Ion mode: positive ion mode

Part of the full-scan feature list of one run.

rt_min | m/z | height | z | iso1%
2.38 | 217.158 | 1.5e1 | - | -
2.39 | 179.051 | 6.1e0 | - | -
2.39 | 116.967 | 3.0e0 | - | -
2.40 | 137.967 | 4.1e0 | - | -
2.41 | 169.972 | 7.1e0 | - | -
2.41 | 117.928 | 5.1e0 | - | -
2.43 | 100.510 | 1.1e1 | - | -
2.45 | 115.966 | 7.1e0 | - | -
2.46 | 186.954 | 3.2e1 | - | -
2.46 | 247.133 | 2.3e1 | - | -
2.46 | 171.995 | 8.1e0 | - | -
2.46 | 102.014 | 7.1e0 | - | -
2.47 | 201.002 | 4.1e0 | - | -
2.47 | 140.995 | 4.1e0 | - | -
2.49 | 130.009 | 9.1e0 | - | -
2.51 | 185.161 | 3.0e0 | - | -
2.52 | 158.001 | 1.7e1 | - | -
2.52 | 145.935 | 1.3e1 | - | -
2.52 | 185.985 | 9.5e0 | - | -
2.53 | 176.982 | 4.1e0 | - | -
2.54 | 186.962 | 2.8e1 | - | -
2.55 | 107.050 | 1.0e1 | - | -
2.56 | 452.177 | 1.6e1 | - | -
2.56 | 169.978 | 8.1e0 | - | -
2.56 | 130.022 | 4.2e0 | - | -
2.59 | 137.062 | 2.2e1 | - | -
2.59 | 143.963 | 1.1e1 | - | -
2.59 | 129.953 | 6.1e0 | - | -
2.60 | 111.985 | 1.7e1 | - | -
2.60 | 344.090 | 1.1e1 | - | -
2.60 | 112.964 | 1.0e1 | - | -
2.60 | 303.887 | 5.6e0 | - | -
2.61 | 159.971 | 1.1e1 | - | -
2.61 | 130.059 | 4.1e0 | - | -
2.61 | 143.038 | 3.0e0 | - | -
2.63 | 241.877 | 5.1e0 | - | -
2.64 | 115.970 | 9.9e0 | - | -
2.65 | 163.950 | 3.0e0 | - | -
2.66 | 102.096 | 9.0e0 | - | -
2.67 | 114.975 | 9.7e0 | - | -
2.67 | 149.027 | 5.1e0 | - | -
2.67 | 137.964 | 3.0e0 | - | -
2.68 | 281.147 | 3.5e1 | - | -
2.68 | 145.932 | 1.9e1 | - | -
2.68 | 111.017 | 1.8e1 | - | -
2.68 | 151.948 | 3.0e0 | - | -
2.69 | 112.018 | 1.0e1 | - | -
2.72 | 114.970 | 1.3e1 | - | -
2.72 | 142.967 | 6.1e0 | - | -
2.72 | 140.994 | 4.1e0 | - | -
2.73 | 154.993 | 1.2e1 | - | -
2.74 | 101.506 | 3.0e0 | - | -
2.77 | 111.021 | 2.5e1 | - | -
2.77 | 158.005 | 1.9e1 | - | -
2.77 | 186.963 | 2.7e1 | - | -
2.77 | 131.968 | 4.1e0 | - | -
2.77 | 143.039 | 3.0e0 | - | -
2.77 | 129.960 | 3.0e0 | - | -
2.78 | 308.097 | 2.3e1 | - | -
2.78 | 114.977 | 9.1e0 | - | -
2.79 | 137.962 | 3.0e0 | - | -
2.80 | 169.983 | 8.1e0 | - | -
2.81 | 145.930 | 6.5e0 | - | -
2.82 | 140.992 | 4.1e0 | - | -
2.82 | 115.965 | 1.7e1 | - | -
2.82 | 143.960 | 1.1e1 | - | -
2.84 | 130.002 | 5.1e0 | - | -
2.85 | 370.008 | 3.0e0 | - | -
2.86 | 132.100 | 5.1e0 | - | -
2.87 | 117.935 | 1.1e1 | - | -
2.88 | 102.090 | 1.0e1 | - | -
2.88 | 102.036 | 3.6e0 | - | -
2.88 | 401.200 | 3.0e0 | - | -
2.88 | 145.934 | 1.6e1 | - | -
2.88 | 117.959 | 4.1e0 | - | -
2.89 | 113.020 | 4.1e0 | - | -
2.90 | 137.994 | 5.1e0 | - | -
2.93 | 470.141 | 4.1e0 | - | -
2.94 | 159.969 | 1.4e1 | - | -
2.95 | 137.997 | 3.0e0 | - | -
2.96 | 117.940 | 1.1e1 | - | -
2.96 | 156.968 | 9.1e0 | - | -
2.97 | 111.982 | 9.1e0 | - | -
2.99 | 112.959 | 1.2e1 | - | -
2.99 | 208.948 | 5.1e0 | - | -
2.99 | 275.891 | 4.1e0 | - | -
3.00 | 111.020 | 2.9e1 | - | -
3.00 | 110.017 | 1.1e1 | - | -
3.00 | 116.977 | 3.0e0 | - | -
3.01 | 138.975 | 3.0e0 | - | -
3.03 | 110.022 | 1.2e1 | - | -
3.03 | 100.513 | 1.1e1 | - | -
3.03 | 303.900 | 1.0e1 | - | -
3.03 | 154.963 | 5.1e0 | - | -
3.04 | 112.017 | 1.3e1 | - | -
3.05 | 115.966 | 9.1e0 | - | -
3.05 | 102.015 | 6.1e0 | - | -
3.07 | 111.986 | 1.8e1 | - | -
3.09 | 232.180 | 5.1e0 | - | -
3.11 | 100.511 | 1.2e1 | - | -
3.11 | 110.018 | 1.0e1 | - | -
3.11 | 757.205 | 3.0e0 | - | -
3.11 | 139.032 | 3.0e0 | - | -
3.12 | 111.519 | 5.1e0 | - | -
3.12 | 100.959 | 3.0e0 | - | -
3.12 | 131.973 | 3.0e0 | - | -
3.14 | 185.002 | 4.1e0 | - | -
3.16 | 110.020 | 1.2e1 | - | -
3.17 | 158.000 | 1.5e1 | - | -
3.17 | 145.926 | 1.0e1 | - | -
3.17 | 114.970 | 9.9e0 | - | -
3.18 | 186.959 | 3.3e1 | - | -
3.18 | 115.966 | 1.2e1 | - | -
3.18 | 116.070 | 6.1e0 | - | -
3.19 | 189.076 | 2.7e1 | - | -
3.20 | 223.107 | 8.1e0 | - | -
3.20 | 258.900 | 5.1e0 | - | -
3.20 | 193.074 | 3.0e0 | - | -
3.22 | 483.051 | 2.7e1 | - | -
3.22 | 112.970 | 1.4e1 | - | -
3.22 | 169.982 | 8.5e0 | - | -
3.22 | 117.963 | 6.1e0 | - | -
3.23 | 140.047 | 1.0e1 | - | -
3.23 | 154.995 | 8.1e0 | - | -
3.23 | 376.182 | 6.1e0 | - | -
3.24 | 275.914 | 3.0e0 | - | -
3.26 | 102.030 | 5.1e0 | - | -
3.26 | 167.071 | 8.1e0 | - | -
3.27 | 185.989 | 6.1e0 | - | -
3.28 | 111.022 | 2.7e1 | - | -
3.28 | 112.014 | 2.0e1 | - | -
3.30 | 112.963 | 8.4e0 | - | -
3.30 | 201.010 | 6.1e0 | - | -
3.31 | 186.961 | 3.6e1 | - | -
3.31 | 145.934 | 1.5e1 | - | -
3.31 | 202.956 | 4.1e0 | - | -
3.31 | 131.964 | 6.1e0 | - | -
3.34 | 117.968 | 6.1e0 | - | -
3.35 | 112.956 | 8.1e0 | - | -
3.36 | 157.029 | 3.0e0 | - | -
3.37 | 114.091 | 5.1e0 | - | -
3.39 | 112.965 | 1.3e1 | - | -
3.39 | 130.006 | 7.1e0 | - | -
3.39 | 102.014 | 5.6e0 | - | -
3.40 | 154.996 | 1.7e1 | - | -
3.41 | 439.078 | 2.0e0 | - | -
3.42 | 147.050 | 1.6e1 | - | -
3.42 | 129.946 | 3.0e0 | - | -
3.44 | 112.016 | 1.6e1 | - | -
3.45 | 184.989 | 7.1e0 | - | -
3.45 | 102.131 | 3.0e0 | - | -
3.46 | 236.930 | 1.0e1 | - | -
3.47 | 787.222 | 2.1e1 | - | -
3.47 | 158.005 | 1.9e1 | - | -
3.48 | 110.019 | 1.3e1 | - | -
3.48 | 124.961 | 3.4e0 | - | -
3.49 | 169.982 | 1.6e1 | - | -
3.52 | 112.019 | 9.2e0 | - | -
3.53 | 102.091 | 1.1e1 | - | -
3.53 | 149.958 | 6.1e0 | - | -
3.53 | 171.146 | 3.0e0 | - | -
3.54 | 100.510 | 1.0e1 | - | -
3.55 | 127.075 | 1.5e1 | - | -
3.55 | 117.096 | 9.1e0 | - | -
3.56 | 116.073 | 4.1e0 | - | -
3.57 | 158.007 | 1.9e1 | - | -
3.58 | 112.021 | 1.3e1 | - | -
3.59 | 634.568 | 1.4e1 | - | -
3.59 | 318.032 | 1.0e1 | - | -
3.59 | 102.015 | 9.5e0 | - | -
3.59 | 268.996 | 3.0e0 | - | -
3.60 | 613.137 | 3.1e1 | - | -
3.60 | 680.074 | 2.8e1 | - | -
3.62 | 117.933 | 7.0e0 | - | -
3.62 | 140.958 | 5.2e0 | - | -
3.62 | 501.124 | 5.1e0 | - | -
3.63 | 143.036 | 3.0e0 | - | -
3.64 | 436.179 | 2.9e1 | - | -
3.65 | 117.962 | 4.1e0 | - | -
3.68 | 182.961 | 4.8e0 | - | -
3.70 | 115.963 | 8.7e0 | - | -
3.70 | 171.992 | 1.0e1 | - | -
3.71 | 275.899 | 4.1e0 | - | -
3.72 | 114.975 | 1.1e1 | - | -
3.73 | 241.886 | 7.1e0 | - | -
3.75 | 171.997 | 1.1e1 | - | -
3.75 | 187.958 | 5.1e0 | - | -
3.76 | 111.983 | 1.7e1 | - | -
3.77 | 112.962 | 1.1e1 | - | -
3.77 | 100.512 | 8.1e0 | - | -
3.78 | 145.931 | 1.1e1 | - | -
3.78 | 626.129 | 2.0e0 | - | -
3.79 | 143.958 | 8.1e0 | - | -
3.80 | 318.033 | 1.0e1 | - | -
3.80 | 636.093 | 1.0e1 | - | -
3.80 | 130.012 | 7.2e0 | - | -
3.80 | 345.220 | 5.1e0 | - | -
3.81 | 579.141 | 3.1e1 | - | -
3.81 | 608.109 | 2.5e1 | - | -
3.81 | 675.094 | 1.4e1 | - | -
